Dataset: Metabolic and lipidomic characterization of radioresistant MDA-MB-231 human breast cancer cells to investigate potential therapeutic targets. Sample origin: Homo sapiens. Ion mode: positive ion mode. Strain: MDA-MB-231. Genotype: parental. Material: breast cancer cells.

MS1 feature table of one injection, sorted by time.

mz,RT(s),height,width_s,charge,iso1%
597.0,28,1.5e4,7,-,-
1044.2,28,1.4e4,4,-,-
597.7,28,1.3e4,4,-,-
688.1,28,1.2e4,2,-,-
1027.3,28,1.1e4,2,-,-
1104.2,28,1.1e4,1,-,-
678.3,28,1.1e4,2,-,-
808.2,28,1.8e4,2,-,-
1057.6,28,1.5e4,5,1,88
1037.0,28,1.5e4,1,-,-
756.5,28,1.2e4,2,-,-
607.3,28,1.2e4,1,-,-
693.8,28,1.2e4,1,-,-
1068.8,28,1.2e4,1,-,-
505.6,28,1.0e4,3,-,-
944.6,28,1.0e4,1,-,-
719.8,28,2.1e4,1,-,-
734.9,28,2.0e4,1,-,-
768.6,28,1.9e4,4,-,-
810.1,28,1.5e4,5,-,-
771.8,28,1.4e4,1,-,-
629.3,28,1.4e4,1,-,-
629.1,28,1.3e4,3,-,-
563.7,28,1.3e4,4,-,-
580.4,28,1.2e4,3,-,-
480.8,28,1.2e4,1,-,-
757.7,28,1.1e4,0,-,-
960.5,28,1.1e4,1,-,-
750.7,28,9.8e3,2,-,-
706.6,28,2.0e4,2,-,-
1041.9,28,1.7e4,9,-,-
985.0,28,1.5e4,3,-,-
639.7,28,1.5e4,3,-,-
773.0,28,1.4e4,8,-,-
598.8,28,1.4e4,5,-,-
806.9,28,1.4e4,4,-,-
680.1,28,1.3e4,5,-,-
639.9,28,1.2e4,2,-,-
613.5,28,1.1e4,3,-,-
520.6,28,1.1e4,1,-,-
771.4,28,1.1e4,1,-,-
825.4,28,1.7e4,7,-,-
596.5,28,1.5e4,4,-,-
641.6,28,1.4e4,4,-,-
533.1,28,1.4e4,5,-,-
1055.8,28,1.3e4,3,-,-
649.0,28,1.3e4,2,-,-
776.9,28,1.2e4,4,-,-
1054.6,28,1.1e4,4,-,-
693.4,28,1.1e4,2,-,-
850.8,28,1.1e4,3,-,-
1062.5,28,9.8e3,1,-,-
929.7,28,9.7e3,1,-,-
619.2,28,9.4e3,2,-,-
847.0,28,1.6e4,1,-,-
1054.3,28,1.5e4,1,-,-
1019.5,28,1.5e4,2,-,-
680.4,28,1.4e4,3,-,-
523.1,28,1.4e4,13,-,-
807.7,28,1.3e4,1,-,-
598.2,28,1.3e4,7,-,-
777.4,28,1.2e4,1,1,79
1042.2,28,1.2e4,1,-,-
1130.3,28,1.2e4,1,1,90
669.3,28,1.2e4,2,-,-
687.4,28,1.2e4,2,-,-
966.4,28,1.1e4,1,-,-
961.2,28,1.1e4,1,-,-
644.0,28,1.1e4,2,-,-
534.7,28,1.0e4,2,-,-
1099.5,28,9.6e3,1,-,-
943.7,28,9.4e3,1,-,-
612.7,28,1.9e4,15,-,-
684.2,28,1.7e4,3,-,-
791.0,28,1.6e4,5,-,-
642.4,28,1.5e4,2,-,-
1040.1,28,1.3e4,2,-,-
1030.1,28,1.2e4,1,-,-
522.3,28,1.2e4,3,-,-
668.1,28,1.2e4,2,-,-
841.2,28,1.2e4,2,-,-
826.9,28,1.1e4,1,-,-
1064.3,28,1.1e4,1,-,-
779.2,28,1.1e4,1,-,-
959.8,28,1.1e4,1,-,-
731.4,28,1.1e4,1,-,-
659.2,28,9.7e3,1,-,-
1036.0,28,2.0e4,5,-,-
1071.6,28,1.6e4,6,-,-
564.2,28,1.6e4,8,-,-
763.5,28,1.4e4,5,-,-
642.6,28,1.3e4,0,-,-
1034.1,28,1.1e4,1,-,-
985.8,28,1.0e4,1,-,-
1045.9,28,1.0e4,3,-,-
716.6,28,9.8e3,1,-,-
905.9,28,9.8e3,2,-,-
574.8,28,9.7e3,1,-,-
1058.7,28,9.6e3,2,-,-
985.6,29,2.0e4,2,-,-
